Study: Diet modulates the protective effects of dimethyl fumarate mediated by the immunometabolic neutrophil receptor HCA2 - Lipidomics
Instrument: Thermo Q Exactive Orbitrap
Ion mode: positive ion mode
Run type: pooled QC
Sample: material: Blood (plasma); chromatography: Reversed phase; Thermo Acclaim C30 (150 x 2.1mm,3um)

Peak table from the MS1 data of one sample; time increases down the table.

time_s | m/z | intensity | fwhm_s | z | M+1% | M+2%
285 | 316.189 | 1.1e5 | 21 | 1 | 19 | -
288 | 574.386 | 1.0e6 | 9 | 1 | 30 | 5
288 | 641.465 | 2.6e5 | 10 | 1 | 34 | -
288 | 600.402 | 2.1e5 | 9 | 1 | 39 | -
288 | 310.311 | 2.1e5 | 7 | 1 | 20 | -
288 | 515.312 | 1.6e5 | 9 | 1 | 31 | -
290 | 552.403 | 4.3e6 | 11 | 1 | 30 | 6
290 | 578.419 | 8.9e5 | 11 | 1 | 35 | 7
290 | 644.427 | 5.7e5 | 9 | 1 | 38 | 7
291 | 622.445 | 2.3e6 | 11 | 1 | 33 | 7
291 | 702.215 | 6.3e5 | 9 | 1 | 67 | 47
291 | 619.482 | 4.6e5 | 11 | 1 | 35 | 8
291 | 413.267 | 2.3e5 | 13 | 1 | 27 | -
291 | 379.282 | 1.3e5 | 7 | - | - | -
295 | 645.498 | 3.0e5 | 11 | 1 | 38 | -
297 | 393.298 | 5.6e5 | 10 | 1 | 24 | -
297 | 1316.736 | 9.1e4 | 10 | 1 | 70 | -
300 | 604.435 | 2.7e5 | 10 | 1 | 33 | -
300 | 461.183 | 1.2e5 | 7 | - | - | -
301 | 579.272 | 4.7e5 | 9 | 1 | 30 | -
301 | 552.311 | 4.6e5 | 7 | 1 | 32 | -
301 | 999.580 | 4.1e5 | 7 | 1 | 63 | 27
301 | 473.319 | 1.9e5 | 9 | 1 | 33 | -
301 | 783.235 | 1.7e5 | 9 | 1 | 18 | -
301 | 1006.665 | 1.4e5 | 9 | 1 | 62 | 28
301 | 1011.618 | 1.3e5 | 9 | 1 | 60 | -
301 | 878.269 | 1.2e5 | 9 | 1 | 44 | -
301 | 1135.555 | 1.1e5 | 6 | 1 | 58 | -
301 | 661.275 | 1.1e5 | 9 | 1 | 35 | -
301 | 797.250 | 9.8e4 | 9 | 1 | 37 | -
301 | 729.263 | 9.7e4 | 9 | 1 | 43 | -
301 | 495.301 | 9.5e4 | 7 | 1 | 29 | -
302 | 511.284 | 5.8e5 | 9 | 1 | 29 | -
302 | 647.259 | 5.2e5 | 9 | 1 | 35 | 8
302 | 715.247 | 2.5e5 | 9 | 1 | 32 | -
302 | 369.352 | 2.2e5 | 9 | 1 | 31 | -
302 | 1067.567 | 1.8e5 | 7 | 1 | 66 | 25
302 | 851.223 | 1.4e5 | 9 | 1 | 46 | -
302 | 596.262 | 1.3e5 | 9 | 1 | 32 | -
302 | 865.239 | 9.2e4 | 9 | - | - | -
302 | 569.243 | 8.5e4 | 9 | - | - | -
313 | 633.498 | 1.0e5 | 9 | 1 | 39 | -
314 | 939.598 | 1.2e6 | 9 | 1 | 61 | 23
314 | 955.572 | 1.2e6 | 9 | 1 | 64 | 27
314 | 934.643 | 9.4e5 | 9 | 1 | 65 | 18
314 | 980.384 | 8.6e4 | 45 | - | - | -
318 | 947.617 | 1.1e5 | 46 | - | - | -
318 | 991.391 | 8.5e4 | 45 | - | - | -
319 | 592.434 | 1.0e5 | 11 | 1 | 40 | -
321 | 564.440 | 2.4e5 | 11 | 1 | 33 | -
321 | 566.419 | 2.3e5 | 11 | 1 | 31 | -
321 | 946.863 | 9.9e4 | 31 | - | - | -
322 | 968.876 | 9.4e4 | 37 | 2 | 102 | -
322 | 1024.915 | 8.8e4 | 29 | 2 | 87 | -
324 | 538.424 | 7.0e5 | 11 | 1 | 31 | 7
324 | 991.140 | 9.2e4 | 42 | 2 | 125 | -
324 | 1013.658 | 8.6e4 | 27 | - | - | -
325 | 958.371 | 1.2e5 | 37 | - | - | -
325 | 936.107 | 9.4e4 | 43 | - | - | -
325 | 990.889 | 8.8e4 | 29 | - | - | -
325 | 1036.173 | 8.8e4 | 26 | - | - | -
326 | 936.358 | 8.6e4 | 54 | - | - | -
328 | 1003.154 | 1.2e5 | 31 | - | - | -
328 | 1014.161 | 1.2e5 | 25 | - | - | -
328 | 1013.909 | 1.1e5 | 29 | - | - | -
328 | 958.120 | 1.1e5 | 39 | - | - | -
328 | 969.126 | 9.7e4 | 57 | - | - | -
329 | 992.147 | 1.3e5 | 35 | - | - | -
329 | 451.340 | 1.0e5 | 10 | 1 | 26 | -
330 | 969.883 | 1.5e5 | 39 | 2 | 79 | -
330 | 947.114 | 1.0e5 | 54 | - | - | -
332 | 991.896 | 1.5e5 | 32 | 2 | 70 | -
332 | 959.128 | 1.4e5 | 36 | 1 | 15 | -
332 | 958.876 | 1.4e5 | 40 | 2 | 76 | -
332 | 980.890 | 1.4e5 | 31 | 2 | 86 | -
332 | 1002.902 | 1.2e5 | 29 | 2 | 70 | -
332 | 969.631 | 1.1e5 | 39 | 2 | 133 | -
332 | 552.198 | 9.8e4 | 8 | 1 | 47 | -
332 | 925.101 | 9.3e4 | 40 | 2 | 106 | -
332 | 957.869 | 9.2e4 | 45 | - | - | -
332 | 1014.412 | 8.7e4 | 26 | - | - | -
332 | 937.365 | 8.7e4 | 37 | - | - | -
332 | 590.456 | 8.6e4 | 12 | 1 | 32 | -
333 | 776.235 | 4.7e5 | 8 | 1 | 72 | 57
333 | 981.141 | 1.4e5 | 35 | - | - | -
333 | 947.365 | 9.8e4 | 54 | 2 | 143 | -
335 | 948.121 | 1.5e5 | 37 | - | - | -
335 | 936.610 | 1.0e5 | 49 | - | - | -
335 | 935.856 | 9.2e4 | 36 | - | - | -
336 | 914.850 | 9.9e4 | 38 | - | - | -
339 | 936.863 | 1.2e5 | 37 | - | - | -
339 | 473.324 | 1.1e5 | 13 | 1 | 33 | -
340 | 774.566 | 1.5e5 | 31 | 1 | 48 | -
341 | 651.385 | 2.3e5 | 9 | 1 | 35 | -
341 | 624.448 | 1.3e5 | 9 | 1 | 41 | -
341 | 1001.654 | 1.0e5 | 36 | - | - | -
343 | 937.115 | 1.2e5 | 41 | - | - | -
343 | 925.856 | 1.2e5 | 40 | - | - | -
344 | 647.513 | 2.4e6 | 11 | 1 | 40 | 9
344 | 669.495 | 7.6e5 | 11 | 1 | 41 | 8
344 | 480.278 | 4.1e5 | 11 | 1 | 30 | -
344 | 738.534 | 2.6e5 | 9 | 1 | 43 | -
344 | 498.289 | 2.5e5 | 9 | 1 | 30 | -
344 | 926.108 | 1.2e5 | 38 | - | - | -
344 | 903.845 | 9.0e4 | 34 | - | - | -
346 | 755.561 | 9.6e5 | 9 | 1 | 48 | 13
346 | 782.498 | 8.7e5 | 9 | 1 | 48 | 14
346 | 760.516 | 6.9e5 | 11 | 1 | 48 | 15
346 | 850.486 | 2.9e5 | 11 | 1 | 52 | -
346 | 918.473 | 2.4e5 | 11 | 1 | 46 | -
346 | 462.267 | 1.3e5 | 11 | - | - | -
346 | 986.461 | 9.4e4 | 11 | 1 | 58 | -
347 | 672.458 | 4.8e5 | 11 | 1 | 39 | 9
347 | 441.298 | 1.8e5 | 38 | - | - | -
347 | 776.580 | 1.8e5 | 12 | 1 | 51 | -
347 | 942.955 | 1.2e5 | 31 | - | - | -
347 | 867.476 | 1.0e5 | 11 | 1 | 44 | -
347 | 844.057 | 9.6e4 | 54 | - | - | -
347 | 915.102 | 9.2e4 | 44 | 2 | 56 | -
349 | 650.476 | 3.1e6 | 12 | 1 | 40 | 9
349 | 1128.736 | 1.2e5 | 7 | 1 | 77 | -
349 | 971.972 | 9.9e4 | 20 | 3 | 112 | -
349 | 651.403 | 9.4e4 | 7 | 1 | 35 | -
349 | 845.062 | 8.8e4 | 16 | - | - | -
349 | 834.055 | 8.7e4 | 30 | - | - | -
351 | 321.315 | 4.4e5 | 7 | 1 | 22 | -
351 | 628.432 | 1.4e5 | 13 | 1 | 40 | -
351 | 844.810 | 1.1e5 | 46 | 2 | 81 | -
351 | 888.334 | 9.9e4 | 27 | 2 | 62 | -
351 | 303.304 | 8.6e4 | 7 | - | - | -
352 | 360.323 | 1.8e6 | 10 | 1 | 24 | 3
352 | 606.449 | 1.0e6 | 12 | 1 | 35 | 8
352 | 673.528 | 9.1e5 | 12 | 1 | 41 | 9
352 | 697.659 | 8.3e5 | 9 | 1 | 49 | 11
352 | 1344.765 | 2.1e5 | 7 | 1 | 63 | 28
352 | 695.510 | 2.0e5 | 12 | 1 | 43 | -
352 | 877.578 | 1.1e5 | 50 | 2 | 61 | -
352 | 649.661 | 1.0e5 | 6 | - | - | -
352 | 778.519 | 9.7e4 | 48 | - | - | -
352 | 1366.747 | 9.5e4 | 9 | 1 | 67 | -
352 | 800.783 | 9.3e4 | 31 | - | - | -
354 | 811.539 | 1.6e5 | 33 | - | - | -
354 | 822.540 | 1.4e5 | 17 | 1 | 41 | -
354 | 789.274 | 1.4e5 | 45 | - | - | -
354 | 833.301 | 1.3e5 | 45 | 2 | 81 | -
354 | 855.314 | 1.2e5 | 48 | 2 | 67 | -
354 | 833.050 | 1.2e5 | 47 | 2 | 122 | -
354 | 866.571 | 1.0e5 | 49 | 2 | 61 | -
354 | 877.327 | 8.9e4 | 48 | - | - | -
355 | 844.308 | 1.4e5 | 53 | - | - | -
355 | 789.023 | 9.4e4 | 54 | - | - | -
356 | 866.321 | 9.9e4 | 50 | 2 | 80 | -
356 | 913.602 | 9.0e4 | 38 | - | - | -
356 | 1076.041 | 8.8e4 | 25 | - | - | -
358 | 580.434 | 2.4e6 | 11 | 1 | 34 | 7
358 | 676.492 | 5.3e5 | 14 | 1 | 38 | 8
358 | 602.416 | 3.4e5 | 11 | 1 | 34 | -
358 | 811.288 | 1.5e5 | 34 | 2 | 60 | -
358 | 822.294 | 1.5e5 | 50 | 1 | 57 | -
358 | 855.567 | 1.3e5 | 49 | - | - | -
358 | 1061.030 | 9.8e4 | 32 | 3 | 97 | -
358 | 822.043 | 9.5e4 | 54 | - | - | -
358 | 834.559 | 9.0e4 | 21 | - | - | -
359 | 844.559 | 1.2e5 | 48 | - | - | -
360 | 800.281 | 1.4e5 | 42 | - | - | -
362 | 726.508 | 3.2e5 | 12 | 1 | 45 | 12
362 | 822.797 | 8.9e4 | 50 | - | - | -
363 | 800.532 | 1.5e5 | 29 | 2 | 50 | -
363 | 1031.345 | 1.1e5 | 35 | - | - | -
365 | 1032.015 | 1.7e5 | 30 | - | - | -
366 | 1017.674 | 1.2e5 | 35 | - | - | -
366 | 789.525 | 1.2e5 | 32 | 2 | 58 | -
366 | 778.268 | 1.1e5 | 41 | 2 | 72 | -
367 | 1031.680 | 1.9e5 | 33 | 1 | 48 | 21
367 | 1046.356 | 1.3e5 | 32 | 3 | 96 | -
367 | 822.566 | 1.1e5 | 19 | 1 | 65 | -
367 | 1032.349 | 9.5e4 | 30 | 3 | 99 | -
368 | 780.555 | 2.1e5 | 11 | 1 | 47 | -
368 | 1016.670 | 1.4e5 | 40 | 3 | 166 | -
370 | 767.512 | 9.0e4 | 43 | 2 | 54 | -
371 | 987.319 | 1.9e5 | 50 | 1 | 81 | -
371 | 1001.995 | 1.6e5 | 40 | 3 | 162 | -
371 | 649.529 | 1.4e5 | 12 | 1 | 38 | -
371 | 1018.011 | 1.2e5 | 26 | 3 | 95 | -
371 | 767.261 | 1.0e5 | 41 | 2 | 56 | -
372 | 702.508 | 1.6e6 | 12 | 1 | 44 | 10
372 | 972.979 | 3.0e5 | 36 | - | - | -
372 | 724.490 | 2.0e5 | 12 | 1 | 42 | -
372 | 988.997 | 1.4e5 | 23 | - | - | -
374 | 957.969 | 2.0e5 | 56 | - | - | -
374 | 344.295 | 1.4e5 | 8 | 1 | 24 | -
375 | 973.314 | 2.4e5 | 34 | - | - | -
375 | 776.580 | 1.1e5 | 14 | 1 | 46 | -
377 | 661.529 | 3.5e5 | 11 | 1 | 36 | 8
377 | 987.655 | 3.0e5 | 35 | 1 | 43 | 24
377 | 987.989 | 2.4e5 | 35 | - | - | -
377 | 972.644 | 2.0e5 | 45 | 1 | 83 | -
377 | 1004.008 | 1.0e5 | 23 | - | - | -
377 | 683.511 | 9.4e4 | 11 | 1 | 42 | -
378 | 774.566 | 2.0e5 | 20 | 1 | 46 | -
378 | 973.985 | 1.5e5 | 27 | 1 | 44 | -
378 | 944.298 | 1.3e5 | 35 | - | - | -
378 | 989.333 | 1.1e5 | 22 | - | - | -
378 | 606.477 | 9.9e4 | 10 | 1 | 39 | -
378 | 756.255 | 8.9e4 | 44 | 2 | 48 | -
379 | 958.304 | 2.9e5 | 38 | 3 | 87 | -
383 | 850.254 | 5.1e5 | 8 | - | - | -
383 | 851.254 | 4.5e5 | 8 | 1 | 82 | 41
383 | 959.309 | 1.4e5 | 32 | 3 | 88 | -
383 | 974.322 | 1.3e5 | 25 | - | - | -
385 | 943.293 | 1.8e5 | 58 | 3 | 161 | -
385 | 686.183 | 1.6e5 | 11 | 1 | 63 | 48
385 | 944.971 | 1.2e5 | 28 | 1 | 25 | -
385 | 1159.689 | 8.7e4 | 8 | 1 | 71 | 36
387 | 691.540 | 2.5e5 | 12 | 1 | 43 | -
387 | 752.525 | 1.7e5 | 16 | 1 | 49 | -
387 | 913.942 | 1.3e5 | 66 | 3 | 153 | -
389 | 928.618 | 1.7e5 | 54 | 3 | 155 | -
389 | 930.296 | 8.8e4 | 24 | - | - | -
390 | 899.602 | 1.7e5 | 43 | 1 | 33 | -
390 | 899.937 | 1.3e5 | 41 | - | - | -
390 | 626.217 | 1.2e5 | 11 | - | - | -
390 | 944.634 | 1.2e5 | 32 | 1 | 37 | -
391 | 576.467 | 2.6e5 | 9 | 1 | 32 | -
391 | 620.431 | 1.8e5 | 9 | 1 | 34 | -
391 | 598.449 | 1.0e5 | 9 | 1 | 37 | -
393 | 722.535 | 8.6e4 | 12 | - | - | -
394 | 899.267 | 1.2e5 | 45 | - | - | -
394 | 884.592 | 8.9e4 | 50 | 3 | 133 | -
395 | 592.471 | 1.5e5 | 15 | 1 | 39 | -
397 | 479.372 | 8.8e5 | 8 | 1 | 29 | 5
398 | 594.450 | 4.1e5 | 14 | 1 | 34 | 7
398 | 828.556 | 4.0e5 | 16 | 1 | 51 | -
398 | 447.345 | 1.8e5 | 30 | 1 | 35 | -
399 | 717.556 | 4.0e5 | 11 | 1 | 44 | 11
399 | 739.538 | 1.1e5 | 11 | - | - | -
402 | 620.493 | 9.6e4 | 9 | 1 | 39 | -
405 | 566.455 | 2.4e5 | 16 | 1 | 31 | 6
405 | 469.329 | 2.0e5 | 12 | 1 | 32 | -
405 | 1261.766 | 8.6e4 | 11 | 1 | 82 | 36
408 | 878.571 | 4.5e5 | 12 | 1 | 58 | 18
409 | 832.514 | 1.4e5 | 10 | 1 | 47 | -
412 | 599.428 | 1.4e5 | 10 | 1 | 35 | -
414 | 969.474 | 1.5e5 | 11 | 1 | 42 | -
414 | 469.365 | 1.4e5 | 14 | 1 | 30 | -
414 | 806.887 | 1.3e5 | 14 | 3 | 75 | -
414 | 638.451 | 1.0e5 | 11 | 1 | 40 | 25
414 | 821.561 | 9.1e4 | 22 | - | - | -
416 | 697.525 | 2.8e6 | 11 | 1 | 46 | 10
416 | 765.513 | 4.1e5 | 11 | 1 | 41 | 13
416 | 728.523 | 4.0e5 | 24 | 1 | 43 | 13
416 | 833.499 | 1.5e5 | 10 | 1 | 52 | -
416 | 791.876 | 1.3e5 | 19 | 3 | 133 | -
416 | 901.487 | 1.3e5 | 12 | 1 | 55 | -
416 | 512.467 | 1.2e5 | 15 | 1 | 37 | -
416 | 802.594 | 1.1e5 | 26 | - | - | -
416 | 782.502 | 1.0e5 | 20 | - | - | -
417 | 772.548 | 4.4e5 | 17 | 1 | 54 | -
417 | 868.508 | 1.4e5 | 14 | 1 | 57 | -
417 | 1037.463 | 8.8e4 | 10 | 1 | 48 | -
419 | 800.519 | 5.5e5 | 12 | 1 | 48 | -
419 | 822.564 | 1.5e5 | 21 | 1 | 52 | -
420 | 810.528 | 3.1e5 | 13 | 1 | 54 | 15
420 | 783.595 | 2.6e5 | 8 | 1 | 69 | 29
420 | 788.546 | 2.4e5 | 10 | 1 | 59 | -
420 | 480.277 | 1.4e5 | 8 | 1 | 29 | -
420 | 878.515 | 1.1e5 | 10 | 1 | 54 | -
420 | 958.160 | 1.0e5 | 13 | 2 | 84 | -
420 | 766.566 | 9.4e4 | 8 | 1 | 43 | -
420 | 946.502 | 8.7e4 | 10 | - | - | -
421 | 804.613 | 1.2e5 | 12 | - | - | -
421 | 777.200 | 1.2e5 | 16 | 3 | 196 | -
423 | 1210.811 | 3.8e5 | 10 | 1 | 82 | 30
423 | 1215.766 | 2.8e5 | 10 | 1 | 90 | 33
423 | 1231.741 | 1.9e5 | 10 | 1 | 80 | 34
423 | 936.146 | 9.1e4 | 17 | - | - | -
424 | 1372.793 | 2.9e6 | 9 | 1 | 73 | 36
424 | 700.488 | 2.4e6 | 12 | 1 | 46 | 11
424 | 1394.775 | 1.5e6 | 11 | 1 | 76 | 42
424 | 1389.820 | 1.0e6 | 11 | 1 | 70 | 35
424 | 608.464 | 5.4e5 | 12 | 1 | 36 | 8
424 | 768.475 | 4.9e5 | 13 | 1 | 44 | 11
424 | 1416.755 | 4.4e5 | 11 | 1 | 84 | 34
424 | 719.873 | 3.1e5 | 11 | 2 | 67 | -
424 | 1484.743 | 2.4e5 | 9 | 1 | 82 | 40
424 | 748.547 | 2.2e5 | 15 | - | - | -
424 | 630.445 | 1.4e5 | 12 | 1 | 35 | -
424 | 521.381 | 1.3e5 | 9 | 1 | 46 | -
424 | 1501.733 | 1.3e5 | 9 | 1 | 62 | -
424 | 1354.781 | 1.0e5 | 7 | 1 | 47 | -
425 | 876.550 | 1.5e6 | 11 | 1 | 54 | -
425 | 944.537 | 3.2e5 | 13 | 1 | 63 | -
425 | 727.535 | 2.1e5 | 10 | - | - | -
425 | 599.502 | 2.0e5 | 9 | 1 | 37 | -
425 | 785.464 | 1.4e5 | 12 | 1 | 41 | -
427 | 826.534 | 1.6e6 | 15 | 1 | 52 | -
427 | 705.553 | 8.5e5 | 10 | 1 | 42 | 14
427 | 798.563 | 5.1e5 | 18 | 1 | 45 | -
427 | 762.526 | 2.0e5 | 8 | 3 | 94 | -
427 | 913.630 | 1.2e5 | 10 | - | - | -
427 | 836.463 | 9.7e4 | 13 | - | - | -
429 | 791.527 | 8.0e5 | 13 | 1 | 43 | 13
429 | 894.522 | 4.4e5 | 19 | 1 | 44 | 24
429 | 859.515 | 2.6e5 | 11 | 1 | 46 | -
429 | 927.502 | 2.5e5 | 13 | 1 | 53 | -
429 | 808.517 | 2.2e5 | 13 | 1 | 42 | -
429 | 494.565 | 1.9e5 | 10 | 1 | 48 | -
429 | 664.465 | 1.7e5 | 9 | - | - | -
429 | 829.552 | 1.6e5 | 17 | - | - | -
429 | 748.519 | 1.4e5 | 14 | - | - | -
429 | 781.497 | 1.1e5 | 11 | - | - | -
429 | 683.547 | 1.0e5 | 9 | - | - | -
429 | 962.509 | 1.0e5 | 16 | 1 | 62 | -
429 | 935.645 | 9.8e4 | 13 | 1 | 70 | -
429 | 1030.497 | 9.6e4 | 10 | - | - | -
429 | 957.659 | 9.3e4 | 16 | - | - | -
429 | 820.545 | 8.6e4 | 21 | - | - | -
431 | 726.503 | 1.4e6 | 15 | 1 | 42 | -
431 | 874.556 | 3.6e5 | 10 | 1 | 49 | -
431 | 794.491 | 3.0e5 | 17 | 1 | 54 | 13
431 | 995.490 | 1.9e5 | 11 | 1 | 51 | -
431 | 747.850 | 1.8e5 | 19 | - | - | -
431 | 739.513 | 1.3e5 | 16 | 1 | 55 | -
431 | 766.536 | 1.3e5 | 14 | 1 | 37 | -
431 | 623.503 | 9.8e4 | 26 | - | - | -
432 | 445.367 | 8.9e5 | 7 | 1 | 35 | -
432 | 1169.714 | 1.7e5 | 11 | 1 | 72 | 29
432 | 719.568 | 1.3e5 | 11 | 1 | 51 | -
432 | 463.377 | 1.0e5 | 10 | - | - | -
432 | 366.372 | 9.8e4 | 8 | - | - | -
432 | 1452.816 | 8.7e4 | 9 | 1 | 74 | -
434 | 597.487 | 1.2e5 | 8 | 1 | 35 | -
434 | 1431.837 | 1.1e5 | 9 | - | - | -
434 | 1106.701 | 9.0e4 | 8 | - | - | -
436 | 733.174 | 2.1e5 | 25 | 3 | 98 | -
436 | 634.480 | 1.9e5 | 12 | 1 | 42 | -
436 | 1153.720 | 1.5e5 | 8 | 1 | 62 | -
437 | 776.519 | 2.0e6 | 15 | 1 | 50 | -
437 | 844.506 | 5.9e5 | 13 | 1 | 43 | -
437 | 748.185 | 1.6e5 | 19 | - | - | -
437 | 733.843 | 1.5e5 | 18 | - | - | -
437 | 861.496 | 1.4e5 | 26 | - | - | -
437 | 1083.714 | 1.3e5 | 9 | 1 | 52 | 24
437 | 1243.751 | 8.6e4 | 8 | 1 | 68 | -
438 | 694.523 | 2.9e5 | 9 | 1 | 43 | -
438 | 754.466 | 1.1e5 | 8 | 1 | 48 | -
438 | 1105.696 | 9.6e4 | 10 | - | - | -
438 | 1048.470 | 8.9e4 | 13 | 1 | 64 | -
440 | 912.494 | 1.5e5 | 15 | 1 | 49 | -
440 | 980.483 | 1.1e5 | 15 | 1 | 50 | -
440 | 1068.731 | 9.0e4 | 26 | - | - | -
442 | 762.505 | 1.8e5 | 12 | 1 | 46 | -
444 | 774.563 | 1.3e6 | 12 | 1 | 44 | 14
444 | 796.545 | 2.1e5 | 12 | 1 | 46 | -
444 | 590.480 | 1.9e5 | 9 | 1 | 33 | -
444 | 703.824 | 1.9e5 | 17 | 3 | 129 | -
444 | 829.679 | 1.5e5 | 13 | - | - | -
444 | 830.676 | 1.4e5 | 17 | - | - | -
444 | 812.520 | 1.1e5 | 7 | - | - | -
444 | 1069.234 | 1.1e5 | 27 | 2 | 74 | -
444 | 978.494 | 1.0e5 | 10 | - | - | -
446 | 608.464 | 4.1e6 | 13 | 1 | 41 | 7
446 | 920.538 | 1.4e6 | 11 | 1 | 58 | 15
446 | 870.522 | 1.4e6 | 18 | 1 | 44 | -
446 | 630.446 | 8.3e5 | 13 | 1 | 31 | 9
446 | 925.270 | 7.2e5 | 9 | 1 | 72 | 47
446 | 924.269 | 6.5e5 | 9 | - | - | -
446 | 937.527 | 3.7e5 | 8 | - | - | -
446 | 1056.514 | 2.5e5 | 11 | 1 | 68 | -
446 | 868.523 | 2.4e5 | 11 | 1 | 48 | -
446 | 1006.497 | 2.4e5 | 11 | 1 | 53 | -
446 | 718.499 | 2.0e5 | 12 | 3 | 97 | -
446 | 1124.500 | 1.9e5 | 14 | 1 | 57 | -
446 | 910.508 | 1.7e5 | 14 | - | - | -
446 | 699.540 | 1.4e5 | 12 | 1 | 44 | -
446 | 1046.719 | 1.4e5 | 18 | 1 | 86 | -
446 | 888.621 | 1.1e5 | 8 | 1 | 75 | 51
446 | 850.593 | 1.1e5 | 24 | - | - | -
446 | 625.443 | 9.5e4 | 8 | - | - | -
447 | 988.525 | 3.8e5 | 11 | 1 | 66 | -
447 | 938.507 | 2.4e5 | 19 | 1 | 61 | -
447 | 818.508 | 1.6e5 | 18 | 1 | 62 | -
447 | 1074.483 | 1.5e5 | 17 | - | - | -
447 | 839.602 | 1.1e5 | 16 | - | - | -
447 | 1192.486 | 1.1e5 | 11 | - | - | -
447 | 1005.515 | 9.9e4 | 11 | - | - | -
447 | 934.554 | 9.2e4 | 13 | 1 | 55 | -
447 | 838.600 | 8.9e4 | 12 | - | - | -
447 | 1142.472 | 8.8e4 | 13 | - | - | -
447 | 573.487 | 8.7e4 | 16 | - | - | -
449 | 860.492 | 1.6e5 | 14 | - | - | -
449 | 1025.709 | 1.5e5 | 19 | - | - | -
451 | 727.574 | 6.7e5 | 16 | 1 | 41 | 13
451 | 429.372 | 4.2e5 | 17 | 1 | 37 | -
451 | 837.495 | 3.6e5 | 21 | 1 | 47 | -
451 | 677.559 | 3.1e5 | 13 | 1 | 39 | -
451 | 742.537 | 3.1e5 | 20 | 1 | 40 | -
451 | 810.477 | 2.0e5 | 12 | 1 | 52 | 35
451 | 768.495 | 1.9e5 | 21 | 1 | 66 | -
451 | 689.482 | 1.8e5 | 14 | 3 | 69 | -
